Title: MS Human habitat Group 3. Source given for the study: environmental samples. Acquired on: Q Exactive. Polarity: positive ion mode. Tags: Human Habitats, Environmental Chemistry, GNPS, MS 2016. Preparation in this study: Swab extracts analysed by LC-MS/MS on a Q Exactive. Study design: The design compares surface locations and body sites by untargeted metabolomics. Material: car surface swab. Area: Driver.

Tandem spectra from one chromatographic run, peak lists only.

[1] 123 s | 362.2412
362.2410 100

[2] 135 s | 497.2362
497.2356 100
137.0598 7
271.0966 4
479.2495 2
181.0499 2
89.0611 1
185.0829 1
133.0875 1
87.0454 1
211.0785 1
480.2580 1
114.0925 1
99.0450 1
85.0292 1

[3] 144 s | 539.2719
539.2673 100
219.1015 84
363.1689 61
481.2616 20
181.0496 16
364.1723 14
305.1266 14
189.0912 10
220.1049 9
247.0855 7
482.2667 6
182.0880 5
151.0390 5
265.0961 4

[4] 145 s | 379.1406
379.1403 100
182.0881 24
263.0577 22
321.0985 19
205.0161 10
189.0207 10
207.0318 9
262.0489 9
247.0623 8
261.0426 8
229.0521 7
320.0909 7
219.1024 6
146.9737 6

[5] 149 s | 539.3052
539.3043 100
181.0495 63
219.1015 37
331.1537 20
151.0754 12
287.1276 11
189.0909 8
313.1436 8
137.0598 4
289.1069 4
220.1047 4
332.1565 3
199.0596 3
255.1018 3

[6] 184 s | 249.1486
249.1512 100
191.1064 64
231.1379 61
145.1011 56
131.0856 56
195.0288 56
109.0652 54
93.0703 54
171.1167 47
99.0445 47
189.1272 45
173.0960 44
81.0704 43
107.0858 41

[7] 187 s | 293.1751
293.1773 100
99.0445 90
107.0858 67
125.0962 63
95.0860 57
93.0704 57
109.0652 57
153.0908 56
149.0961 53
135.0805 50
123.0806 50
101.0602 48
127.1120 47
81.0704 44

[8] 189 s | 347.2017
347.2043 100
99.0444 4
114.0916 4
185.1075 4
149.0962 3
109.0651 3
135.0807 3
107.0857 3
81.0705 3
93.0703 3
95.0495 3
331.1951 3
95.0860 2
97.0653 2

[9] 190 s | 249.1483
249.1512 100
145.1010 54
231.1384 52
191.1065 49
189.1272 49
105.0702 44
131.0858 41
173.0961 39
99.0445 38
85.0653 37
171.1168 36
93.0704 33
109.0651 33
107.0859 32

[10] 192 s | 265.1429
265.1468 100
99.0445 100
165.0909 84
93.0703 70
109.0651 58
231.1381 54
135.0805 54
95.0860 51
247.1330 51
85.0653 51
249.1488 50
219.1378 48
123.0806 48
95.0497 47

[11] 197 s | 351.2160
351.2201 100
99.0445 14
153.0910 13
109.0651 8
123.0807 7
107.0859 7
211.1358 6
135.0806 6
125.0963 6
93.0703 5
133.1013 5
193.1223 5
333.2104 5
149.0963 5

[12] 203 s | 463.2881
463.2879 100
89.0603 6
107.0495 6
133.0861 4
107.0859 4
109.0652 4
99.0444 3
125.0962 3
114.0916 3
123.0441 3
149.0964 3
123.0807 3
211.0524 3
95.0497 3

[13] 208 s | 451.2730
451.2709 100
175.0156 10
89.0603 9
107.0859 8
125.0963 7
114.0916 7
99.0445 7
335.1822 7
435.3316 7
123.0808 6
433.2624 6
95.0498 6
393.2265 6
93.0705 6

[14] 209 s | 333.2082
333.2117 100
137.0616 84
269.1896 78
167.0704 73
315.2011 63
95.0871 58
123.0807 57
145.1032 54
93.0714 53
107.0872 50
81.0713 49
133.1029 46
287.2056 43
109.0664 42

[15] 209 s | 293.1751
293.1722 100
209.1171 77
247.1691 75
229.1586 39
275.1684 29
95.0860 27
247.0852 25
157.0497 23
125.0598 22
123.0807 21
127.1119 21
93.0704 20
149.0961 20
107.0858 20

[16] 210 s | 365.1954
365.1989 100
99.0446 36
109.0652 22
107.0858 22
149.0961 19
93.0704 19
95.0860 19
135.0806 19
95.0497 18
347.1840 17
81.0704 16
165.0909 16
119.0856 16
105.0702 16

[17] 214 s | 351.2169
351.2202 100
101.0601 24
293.1740 22
107.0859 22
333.2110 20
183.1018 20
99.0445 19
149.0960 16
123.0805 15
93.0705 15
209.1201 14
315.2006 14
125.0964 14
81.0705 13

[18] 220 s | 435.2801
435.2769 100
335.1827 6
377.2313 6
125.0964 5
95.0859 5
251.1255 4
99.0444 4
119.0855 4
109.0650 4
167.0709 4
123.0805 3
81.0704 3
107.0859 3
93.0704 3

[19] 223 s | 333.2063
167.0702 100
137.0598 87
333.2102 68
99.0445 32
107.0859 29
93.0704 28
95.0860 28
315.2001 27
287.2048 25
81.0705 24
133.1013 23
288.0990 23
109.0650 22
145.1012 21

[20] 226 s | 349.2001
349.1988 100
99.0445 18
125.0962 17
95.0860 16
333.2118 15
107.0860 15
109.0664 14
175.0731 12
81.0706 12
93.0714 12
119.0858 12
133.1013 11
121.1029 11
123.0808 11

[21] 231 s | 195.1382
81.0705 100
93.0704 76
135.1169 60
133.1013 51
195.1406 51
107.0859 47
95.0860 46
149.1325 38
91.0548 35
159.1169 35
79.0549 34
121.1014 28
177.1273 25
131.0856 24

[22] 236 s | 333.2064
333.2101 100
137.0598 96
167.0704 91
269.1898 50
287.2001 43
289.1798 43
107.0858 42
99.0445 39
315.1974 39
95.0860 38
149.0960 38
145.1012 35
81.0705 33
121.1014 32

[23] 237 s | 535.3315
535.3275 100
125.0963 9
309.1668 8
149.0963 8
107.0860 7
137.0598 7
81.0703 7
419.2434 7
95.0497 7
95.0861 7
109.0649 7
123.0807 7
121.1014 6
93.0705 6

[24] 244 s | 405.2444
405.2458 100
371.2452 6
109.1013 6
125.0962 6
107.0858 5
95.0861 5
229.1469 5
81.0705 4
173.1194 4
93.0703 4
95.0495 4
143.1070 4
189.1142 4
99.0444 3

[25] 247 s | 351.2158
351.2141 100
107.0858 11
95.0860 11
157.1222 11
93.0704 10
81.0705 10
333.2056 9
121.1014 8
109.1014 8
133.1010 8
109.0662 7
123.0807 7
105.0703 7
99.0443 7

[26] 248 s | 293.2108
293.2152 100
151.1117 75
107.0859 64
95.0861 59
95.0496 54
93.0704 51
121.1014 43
119.0858 42
149.0963 41
123.0806 41
105.0702 41
109.1015 41
81.0705 40
275.2044 38

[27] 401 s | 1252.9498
173.1561 100
115.1120 67
117.0926 51
101.0977 16
175.1351 10
231.1974 9
447.3535 7
174.1589 5
99.0816 5
97.1027 4
321.2949 4
950.2366 3
115.0765 3
679.1238 3

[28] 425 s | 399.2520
199.0730 100
101.0977 32
299.1668 31
83.0869 12
143.0116 10
98.9852 10
101.0606 9
89.0608 9
133.0873 8
399.2520 8
147.0671 7
129.0561 7
112.0879 6
200.0793 6

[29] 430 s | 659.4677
659.4652 100
399.3159 5
419.2639 4
491.2867 4
117.0926 4
89.0608 2
87.0455 2
133.0873 1
437.3633 1
492.2881 1
367.8589 1
399.9009 1
203.7721 1
157.1248 1

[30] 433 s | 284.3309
284.3307 100
80.9485 5
233.9034 3
261.8988 3
110.0725 1
163.0992 1
103.0767 1
184.2079 1
116.9735 1
134.0726 1
243.1382 1
227.1097 1
90.9779 1
176.0948 1
